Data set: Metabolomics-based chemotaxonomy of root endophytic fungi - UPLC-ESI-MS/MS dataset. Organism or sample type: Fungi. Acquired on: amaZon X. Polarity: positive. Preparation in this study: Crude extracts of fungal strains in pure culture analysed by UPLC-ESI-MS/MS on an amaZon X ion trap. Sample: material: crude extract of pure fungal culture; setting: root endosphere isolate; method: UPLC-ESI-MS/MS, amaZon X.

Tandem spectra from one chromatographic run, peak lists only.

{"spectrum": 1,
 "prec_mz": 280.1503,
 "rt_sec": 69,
 "moz": [153.0392, 180.0341, 181.0774, 182.0940, 207.0217, 219.0008, 230.1079, 235.9765, 260.9919, 263.1597],
 "i": [9, 100, 12, 20, 4, 6, 7, 5, 5, 13]}

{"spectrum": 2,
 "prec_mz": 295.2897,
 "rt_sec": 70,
 "moz": [172.1781, 213.1159, 216.8030, 221.1016, 222.1140, 239.1504, 245.2090, 261.0226, 267.1826, 275.9235, 276.9485, 277.1909, 279.1245, 281.9363],
 "i": [32, 49, 32, 36, 33, 36, 29, 39, 39, 37, 77, 65, 35, 100]}

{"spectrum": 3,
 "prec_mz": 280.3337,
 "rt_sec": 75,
 "moz": [153.0044, 178.0994, 180.0608, 181.0427, 182.0012, 201.0845, 218.9013, 223.2634, 236.9403, 252.1338, 261.1781, 263.1735, 263.9982, 265.1660],
 "i": [9, 10, 100, 18, 8, 7, 7, 5, 14, 7, 16, 7, 5, 12]}

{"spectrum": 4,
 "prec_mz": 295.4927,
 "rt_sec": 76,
 "moz": [211.1488, 212.1706, 223.1221, 230.1155, 239.1762, 253.1815, 253.9158, 259.0219, 267.1472, 277.1891, 277.9105, 279.2077, 285.1469, 292.9279],
 "i": [43, 44, 57, 74, 90, 87, 79, 45, 37, 100, 43, 50, 34, 56]}

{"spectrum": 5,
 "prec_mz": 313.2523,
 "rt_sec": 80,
 "moz": [211.9312, 224.0623, 227.1969, 251.1783, 253.9348, 255.0513, 261.1493, 261.9287, 267.2411, 269.0045, 278.0623, 296.0826, 296.9606, 306.2723],
 "i": [46, 62, 100, 63, 52, 64, 85, 37, 41, 59, 46, 43, 59, 37]}

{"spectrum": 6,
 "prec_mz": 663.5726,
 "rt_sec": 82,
 "moz": [495.2360, 496.1886, 551.2620, 551.8638, 552.2234, 607.2668, 607.4231, 608.3535, 616.9268, 623.0413, 629.5540, 638.7464, 644.6723, 645.6119],
 "i": [29, 16, 89, 9, 29, 100, 11, 57, 17, 11, 9, 8, 10, 9]}

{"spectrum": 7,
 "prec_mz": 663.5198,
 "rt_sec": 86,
 "moz": [334.1191, 495.2151, 496.2585, 551.2410, 552.2365, 552.7551, 607.2914, 607.5299, 608.3513, 609.2644, 609.5067, 616.9927, 617.8180, 644.7269],
 "i": [7, 41, 12, 36, 17, 11, 100, 8, 43, 9, 11, 9, 7, 13]}

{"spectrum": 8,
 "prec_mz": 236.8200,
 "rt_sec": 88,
 "moz": [119.1121, 136.1468, 149.0759, 153.0284, 171.1400, 173.1338, 175.1354, 176.9772, 189.1453, 195.0613, 206.9492, 217.1126, 218.0865, 219.0773],
 "i": [37, 59, 33, 100, 36, 54, 42, 37, 37, 48, 62, 84, 53, 95]}

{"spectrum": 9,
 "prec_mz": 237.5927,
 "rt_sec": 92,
 "moz": [137.0865, 153.0864, 163.0250, 165.0167, 167.9591, 179.0237, 191.0105, 193.0648, 195.0199, 205.9914, 207.1931, 217.9693, 219.0686, 221.0687],
 "i": [15, 11, 7, 64, 8, 75, 16, 68, 51, 7, 14, 8, 38, 100]}

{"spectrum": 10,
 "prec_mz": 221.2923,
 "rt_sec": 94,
 "moz": [111.0686, 135.0825, 147.0450, 163.0843, 164.0843, 175.1466, 179.1119, 181.1781, 192.1419, 193.1063, 203.2094],
 "i": [100, 10, 5, 21, 20, 15, 78, 19, 7, 38, 31]}

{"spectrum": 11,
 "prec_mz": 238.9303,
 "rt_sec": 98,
 "moz": [165.0363, 179.0601, 180.0738, 193.0638, 194.0886, 195.0202, 221.0474, 222.0087],
 "i": [30, 52, 5, 59, 7, 39, 100, 11]}

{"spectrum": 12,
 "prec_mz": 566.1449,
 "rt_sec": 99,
 "moz": [450.9896, 452.0473, 475.0236, 486.0126, 486.9737, 489.9962, 491.0204, 505.0235, 508.0109, 509.0154, 514.9988, 529.9995, 548.0483, 549.0316],
 "i": [86, 22, 24, 39, 23, 40, 100, 68, 71, 33, 32, 26, 79, 43]}

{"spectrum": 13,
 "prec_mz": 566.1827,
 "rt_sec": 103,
 "moz": [451.0038, 475.0177, 486.0391, 487.0364, 490.9980, 492.0302, 505.0034, 506.0025, 508.0031, 509.0571, 515.0104, 529.9982, 548.0446, 549.0104],
 "i": [71, 34, 44, 24, 100, 27, 85, 22, 50, 30, 30, 22, 73, 67]}

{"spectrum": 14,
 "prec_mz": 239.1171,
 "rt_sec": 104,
 "moz": [165.0784, 166.1472, 179.0602, 180.0511, 193.0606, 194.0650, 195.0304, 221.0468, 222.0569],
 "i": [42, 4, 64, 5, 64, 7, 45, 100, 9]}

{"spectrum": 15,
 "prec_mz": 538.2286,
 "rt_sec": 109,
 "moz": [408.0298, 408.9865, 434.0626, 437.0471, 451.0748, 451.9964, 453.0320, 454.0913, 476.0354, 477.9924, 479.0014, 494.0070, 495.0804, 519.9648],
 "i": [100, 31, 8, 10, 18, 52, 59, 13, 10, 8, 17, 28, 7, 11]}

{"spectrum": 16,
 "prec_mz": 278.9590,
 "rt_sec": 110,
 "moz": [109.1381, 120.0488, 153.1008, 180.0748, 182.0568, 232.9866, 234.9548, 235.1864, 243.2056, 245.1064, 257.8971, 260.0267, 261.1696, 263.0641],
 "i": [18, 29, 18, 100, 19, 14, 12, 20, 19, 21, 14, 22, 20, 13]}

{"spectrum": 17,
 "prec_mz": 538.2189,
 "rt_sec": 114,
 "moz": [370.0369, 408.0155, 409.0821, 434.0451, 435.0564, 451.0150, 451.9908, 453.0248, 454.0312, 476.0612, 480.0775, 493.9962, 502.0088, 520.0850],
 "i": [33, 64, 26, 24, 14, 40, 64, 100, 18, 12, 12, 27, 12, 35]}

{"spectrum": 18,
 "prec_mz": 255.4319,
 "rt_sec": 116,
 "moz": [166.9886, 193.0343, 194.0093, 211.0059, 211.9758, 237.0447, 239.1308],
 "i": [7, 100, 8, 45, 6, 13, 7]}

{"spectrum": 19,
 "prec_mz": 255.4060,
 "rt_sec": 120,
 "moz": [193.0167, 194.0444, 211.0213, 211.9082, 213.0466, 237.0718],
 "i": [100, 13, 44, 6, 4, 15]}

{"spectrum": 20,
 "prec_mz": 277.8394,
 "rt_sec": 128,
 "moz": [105.0720, 108.1469, 122.1192, 129.0531, 133.0396, 179.1155, 185.1744, 203.1780, 218.9098, 232.9872, 234.8666, 237.0264, 258.9006, 261.1075],
 "i": [37, 29, 50, 31, 31, 25, 47, 31, 100, 44, 32, 28, 40, 34]}

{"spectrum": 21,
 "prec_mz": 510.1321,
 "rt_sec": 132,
 "moz": [282.0173, 342.0094, 365.0481, 380.0128, 381.0674, 406.0183, 409.0614, 424.0442, 425.0490, 448.0398, 464.0151, 464.9168, 491.9695, 492.9658],
 "i": [15, 22, 19, 100, 38, 26, 50, 48, 49, 19, 20, 18, 87, 16]}

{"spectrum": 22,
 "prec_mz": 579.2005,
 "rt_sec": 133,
 "moz": [448.0872, 449.0268, 450.9165, 451.0916, 451.9603, 460.0228, 478.2283, 492.8254, 494.1825, 515.0403, 516.0807, 531.9253, 560.9028, 561.9178],
 "i": [16, 36, 34, 16, 23, 27, 19, 23, 18, 100, 34, 16, 17, 16]}

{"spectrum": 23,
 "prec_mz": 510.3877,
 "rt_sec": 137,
 "moz": [339.0175, 342.0485, 364.9915, 380.0446, 381.0345, 381.9965, 390.9907, 406.0306, 409.0354, 424.0554, 424.9791, 464.0672, 466.0188, 491.9915],
 "i": [30, 20, 26, 100, 38, 20, 22, 28, 76, 32, 49, 29, 26, 75]}

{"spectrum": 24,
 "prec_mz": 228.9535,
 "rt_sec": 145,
 "moz": [111.1305, 125.1029, 129.0987, 137.0309, 147.0976, 149.0484, 151.0611, 153.0231, 165.1065, 167.0300, 171.0739, 185.0614, 193.0742, 211.0617],
 "i": [16, 49, 35, 15, 17, 32, 16, 18, 23, 100, 27, 25, 24, 96]}

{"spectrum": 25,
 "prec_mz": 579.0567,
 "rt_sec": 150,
 "moz": [318.9944, 351.0324, 419.9142, 446.1052, 449.0491, 451.9609, 478.1078, 492.9823, 515.0598, 516.0597, 516.9514, 519.9725, 531.9388, 562.0017],
 "i": [25, 26, 26, 72, 76, 35, 50, 24, 100, 43, 37, 49, 31, 28]}

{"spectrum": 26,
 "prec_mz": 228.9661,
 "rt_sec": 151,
 "moz": [125.0931, 129.0266, 137.1137, 147.1094, 149.0794, 165.1364, 167.0422, 171.0311, 183.0729, 184.9952, 193.0917, 209.0881, 211.0614, 212.0235],
 "i": [36, 46, 17, 22, 16, 21, 100, 36, 17, 21, 25, 28, 87, 19]}

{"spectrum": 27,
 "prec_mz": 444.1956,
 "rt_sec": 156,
 "moz": [245.0860, 281.9724, 310.0854, 314.0657, 342.9536, 364.7419, 368.8368, 382.9531, 398.1046, 415.0352, 416.0723, 417.0551, 424.9271, 425.1786],
 "i": [12, 7, 9, 21, 13, 8, 10, 7, 18, 10, 100, 56, 10, 7]}

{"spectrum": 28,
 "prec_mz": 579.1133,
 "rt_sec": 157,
 "moz": [426.7514, 447.0845, 473.2790, 478.1615, 490.2554, 504.1041, 504.6974, 516.9353, 523.5996, 560.4152, 560.8888, 562.0099, 562.8554, 570.0043],
 "i": [54, 75, 84, 64, 49, 73, 69, 62, 63, 55, 100, 56, 54, 50]}

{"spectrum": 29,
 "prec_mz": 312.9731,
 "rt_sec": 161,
 "moz": [109.1159, 139.0751, 140.0398, 151.0466, 161.1170, 165.0342, 210.0218, 227.1108, 251.0249, 251.9863, 253.0775, 257.2205, 267.1210, 295.2078],
 "i": [5, 24, 7, 12, 5, 5, 5, 5, 100, 14, 6, 6, 5, 7]}

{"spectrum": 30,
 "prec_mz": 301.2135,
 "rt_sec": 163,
 "moz": [130.0842, 163.9616, 184.1156, 186.9677, 221.0454, 237.0314, 239.0264, 278.7096, 282.0509, 282.9891, 283.2051, 283.9911, 284.2952, 294.9648],
 "i": [7, 9, 6, 8, 100, 13, 8, 8, 17, 21, 26, 6, 18, 14]}

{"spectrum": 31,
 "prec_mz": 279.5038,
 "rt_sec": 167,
 "moz": [148.0115, 180.0624, 210.0396, 219.0093, 220.9969, 227.9972, 230.1020, 234.9611, 237.9705, 243.1707, 250.9720, 255.8910, 261.0982, 262.0991],
 "i": [20, 100, 23, 13, 20, 12, 17, 11, 34, 13, 20, 42, 25, 9]}

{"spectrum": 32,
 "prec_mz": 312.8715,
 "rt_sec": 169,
 "moz": [139.0049, 145.1053, 177.0165, 188.0793, 228.1628, 243.0663, 251.0583, 255.9079, 267.1425, 270.8567, 285.2477, 293.0574, 293.8448, 304.0243],
 "i": [39, 49, 100, 78, 41, 37, 87, 43, 80, 39, 49, 47, 63, 35]}

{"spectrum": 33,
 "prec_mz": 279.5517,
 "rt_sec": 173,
 "moz": [153.0423, 180.0473, 182.0651, 206.0722, 209.9550, 221.0505, 234.9631, 238.0678, 250.7967, 252.0788, 255.9468, 261.0203, 261.1820, 262.1583],
 "i": [16, 100, 11, 10, 13, 12, 16, 29, 14, 10, 29, 15, 11, 23]}

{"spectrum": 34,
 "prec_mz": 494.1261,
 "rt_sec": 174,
 "moz": [279.9769, 332.0805, 334.1111, 419.0324, 420.9832, 447.1963, 448.0144, 449.9722, 473.1414, 474.2417, 474.8829, 475.1919, 476.1209, 477.0052],
 "i": [27, 87, 80, 35, 99, 30, 36, 27, 33, 29, 35, 50, 71, 100]}

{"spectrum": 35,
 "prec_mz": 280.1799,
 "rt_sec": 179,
 "moz": [148.0597, 153.0748, 180.0486, 181.0146, 182.0631, 201.0447, 209.0718, 219.1161, 220.0162, 221.0021, 235.0977, 248.1688, 261.1833, 263.2742],
 "i": [11, 15, 100, 7, 17, 9, 7, 7, 7, 9, 6, 7, 15, 13]}

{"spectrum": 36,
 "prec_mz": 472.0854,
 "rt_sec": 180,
 "moz": [233.9406, 261.9823, 308.1468, 310.1202, 414.0451, 426.0529, 427.0056, 443.0603, 444.0925, 444.4361, 445.1738, 454.0419, 454.9708, 456.0471],
 "i": [38, 14, 14, 41, 13, 32, 25, 31, 100, 14, 68, 14, 14, 33]}

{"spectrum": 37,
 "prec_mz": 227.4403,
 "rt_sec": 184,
 "moz": [114.0916, 116.8655, 121.1388, 139.1155, 165.0324, 166.9662, 182.8724, 187.0887, 191.0566, 197.8030, 208.0483, 209.0387, 209.2262, 210.0821],
 "i": [30, 11, 10, 23, 23, 21, 11, 8, 29, 11, 34, 100, 8, 13]}

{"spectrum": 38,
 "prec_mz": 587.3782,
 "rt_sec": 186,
 "moz": [335.1756, 511.8656, 522.1909, 523.1354, 524.8173, 543.0040, 550.9148, 552.0025, 556.7719, 563.9544, 567.8165, 568.1489, 569.9983, 570.9492],
 "i": [62, 45, 60, 85, 45, 48, 80, 71, 57, 67, 54, 100, 53, 53]}

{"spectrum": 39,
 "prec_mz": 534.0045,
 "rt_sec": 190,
 "moz": [274.9778, 470.0621, 471.0469, 472.0371, 473.0228, 488.0607, 489.0036, 489.9517, 492.2452, 503.0504, 506.0317, 507.0308, 514.9484, 517.1135],
 "i": [35, 36, 73, 44, 46, 100, 52, 32, 50, 56, 74, 38, 72, 57]}

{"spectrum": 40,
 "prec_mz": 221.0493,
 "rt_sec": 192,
 "moz": [111.0856, 122.1151, 146.9340, 149.0844, 159.1071, 160.1779, 161.0624, 163.1776, 178.2085, 179.0597, 193.1696, 201.0799, 201.8342, 202.0889],
 "i": [100, 21, 20, 39, 37, 48, 21, 27, 21, 100, 39, 27, 23, 37]}

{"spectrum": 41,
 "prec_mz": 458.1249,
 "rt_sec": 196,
 "moz": [274.9738, 275.9086, 302.9816, 368.0443, 369.0860, 370.1174, 396.0348, 410.9949, 412.0594, 413.1470, 414.0403, 430.0584, 431.0621, 441.0700],
 "i": [49, 12, 22, 100, 56, 10, 30, 11, 18, 10, 13, 20, 23, 12]}

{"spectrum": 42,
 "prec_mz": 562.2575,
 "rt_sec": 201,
 "moz": [442.9844, 446.9611, 447.9748, 457.0199, 486.9763, 488.0082, 503.9686, 504.9565, 514.9714, 515.9888, 528.9360, 543.9868, 545.0209, 546.9251],
 "i": [14, 100, 23, 12, 65, 15, 63, 25, 70, 15, 22, 26, 18, 12]}

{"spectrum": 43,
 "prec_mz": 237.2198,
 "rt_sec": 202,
 "moz": [111.0836, 123.0837, 137.0887, 139.1021, 145.0634, 147.0500, 149.0588, 163.0936, 165.0329, 175.0547, 191.0275, 193.0251, 194.9841, 219.0085],
 "i": [9, 7, 46, 36, 6, 10, 34, 6, 22, 5, 12, 100, 6, 9]}

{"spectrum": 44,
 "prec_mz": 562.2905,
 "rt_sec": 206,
 "moz": [442.9318, 446.9657, 447.9579, 470.9742, 486.9818, 487.9598, 496.9854, 503.9732, 504.9103, 515.0010, 516.0106, 527.0182, 528.9509, 543.9727],
 "i": [12, 100, 23, 17, 65, 18, 14, 67, 13, 78, 28, 12, 22, 24]}

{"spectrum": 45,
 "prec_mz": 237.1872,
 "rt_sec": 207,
 "moz": [111.0427, 119.0928, 123.0472, 137.0298, 139.0531, 147.0278, 149.0074, 150.9874, 163.1082, 164.9655, 181.0977, 193.0180, 194.0578, 219.0092],
 "i": [17, 10, 10, 28, 24, 11, 45, 9, 8, 22, 7, 100, 9, 7]}

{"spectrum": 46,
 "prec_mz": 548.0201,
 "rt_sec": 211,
 "moz": [320.1624, 431.0276, 471.0131, 472.1395, 472.9831, 488.0000, 490.0158, 491.0352, 500.0211, 517.0302, 518.0341, 529.0107, 530.0102, 530.9963],
 "i": [22, 24, 49, 23, 29, 45, 100, 41, 27, 35, 42, 37, 49, 33]}

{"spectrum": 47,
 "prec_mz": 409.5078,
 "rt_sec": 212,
 "moz": [237.0582, 238.0799, 252.9824, 255.0462, 275.0887, 283.1411, 350.0057, 366.0271, 371.9521, 380.0681, 389.8892, 390.1375, 391.1623, 392.9684],
 "i": [100, 13, 9, 21, 13, 15, 11, 9, 8, 7, 9, 10, 20, 8]}

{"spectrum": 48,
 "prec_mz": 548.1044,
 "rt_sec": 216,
 "moz": [265.0981, 307.0548, 438.0558, 456.0489, 473.1255, 483.8469, 486.1210, 488.0263, 499.9564, 519.0618, 529.0485, 529.9401, 530.2714, 532.0079],
 "i": [50, 73, 42, 65, 76, 38, 38, 62, 49, 38, 98, 51, 41, 100]}

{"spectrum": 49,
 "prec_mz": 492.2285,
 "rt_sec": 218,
 "moz": [263.0760, 265.0575, 388.1342, 430.0260, 430.9534, 447.0966, 447.9991, 454.9979, 468.9566, 472.9462, 473.1747, 474.0244, 475.0530, 484.3079],
 "i": [30, 67, 25, 39, 32, 37, 31, 24, 24, 24, 29, 100, 55, 51]}

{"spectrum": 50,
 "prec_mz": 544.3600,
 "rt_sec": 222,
 "moz": [261.9863, 296.8690, 470.0369, 472.1474, 483.9747, 484.9642, 498.0414, 498.9472, 501.9580, 518.2299, 525.0210, 526.0217, 527.0042, 527.9667],
 "i": [24, 30, 100, 54, 22, 22, 63, 33, 27, 24, 47, 21, 25, 39]}

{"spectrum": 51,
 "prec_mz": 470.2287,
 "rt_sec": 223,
 "moz": [307.0547, 308.1096, 310.1316, 355.8800, 401.0515, 408.0269, 410.0482, 424.0391, 425.0620, 426.0695, 442.0414, 443.0103, 451.0468, 454.0912],
 "i": [13, 11, 14, 8, 16, 9, 20, 88, 33, 10, 100, 32, 8, 8]}

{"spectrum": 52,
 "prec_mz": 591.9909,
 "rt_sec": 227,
 "moz": [307.0838, 308.0663, 547.9140, 573.9843],
 "i": [100, 16, 10, 5]}

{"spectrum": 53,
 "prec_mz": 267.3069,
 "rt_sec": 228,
 "moz": [161.0901, 163.1024, 173.0463, 179.1338, 187.0676, 189.0939, 191.1063, 205.0896, 207.0773, 208.1185, 223.0582, 224.0617, 249.0668, 249.9891],
 "i": [9, 25, 10, 8, 23, 12, 18, 70, 83, 9, 100, 9, 82, 8]}

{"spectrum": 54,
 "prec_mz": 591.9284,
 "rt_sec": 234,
 "moz": [307.1033, 308.0999, 462.9776, 530.0363, 531.9431, 533.9691, 544.0129, 545.0314, 545.9464, 547.0348, 562.0901, 571.9003, 574.0042, 574.9342],
 "i": [100, 27, 19, 10, 13, 15, 17, 16, 11, 22, 14, 11, 18, 13]}

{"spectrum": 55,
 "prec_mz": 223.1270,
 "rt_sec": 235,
 "moz": [147.0827, 149.0835, 161.0785, 163.0891, 164.0391, 173.0755, 177.0569, 179.1376, 181.9594, 187.0443, 191.0670, 204.0711, 205.0310, 205.9910],
 "i": [19, 13, 30, 57, 9, 30, 9, 31, 8, 59, 29, 9, 100, 8]}

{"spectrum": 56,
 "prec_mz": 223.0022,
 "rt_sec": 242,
 "moz": [133.0497, 139.0747, 147.0491, 151.0588, 161.0579, 179.0889, 181.0941, 182.0462, 187.0899, 193.0390, 194.0851, 203.1042, 205.0683],
 "i": [7, 6, 5, 51, 9, 17, 13, 4, 6, 100, 10, 6, 23]}

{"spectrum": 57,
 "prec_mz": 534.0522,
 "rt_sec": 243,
 "moz": [384.1718, 402.1344, 403.0960, 458.9254, 473.0807, 487.0671, 487.8859, 489.0533, 490.1532, 503.0848, 505.1229, 515.0159, 515.9496, 516.1925],
 "i": [9, 100, 43, 10, 9, 9, 11, 14, 10, 9, 9, 27, 14, 16]}

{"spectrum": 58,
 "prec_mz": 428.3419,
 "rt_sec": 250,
 "moz": [206.2253, 258.1500, 288.2155, 310.1087, 365.2370, 367.1965, 382.1019, 383.1406, 392.1094, 396.2618, 409.0247, 410.0703, 410.3268, 411.1396],
 "i": [35, 22, 24, 22, 24, 23, 30, 27, 23, 23, 100, 68, 20, 30]}

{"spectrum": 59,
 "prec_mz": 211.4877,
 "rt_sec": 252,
 "moz": [109.1022, 129.1154, 137.0845, 139.1470, 153.0132, 161.0530, 167.0815, 169.1454, 175.1156, 179.0607, 182.9593, 192.1155, 193.0465, 194.0218],
 "i": [7, 19, 20, 10, 74, 39, 10, 31, 10, 34, 8, 38, 100, 10]}

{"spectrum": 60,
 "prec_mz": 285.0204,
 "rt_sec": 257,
 "moz": [139.1130, 169.1257, 183.0864, 195.0589, 197.1012, 205.0967, 206.0774, 207.0787, 219.0904, 223.0846, 225.0891, 237.1047, 249.0800, 267.0814],
 "i": [14, 11, 53, 40, 19, 100, 9, 15, 50, 55, 47, 70, 15, 49]}
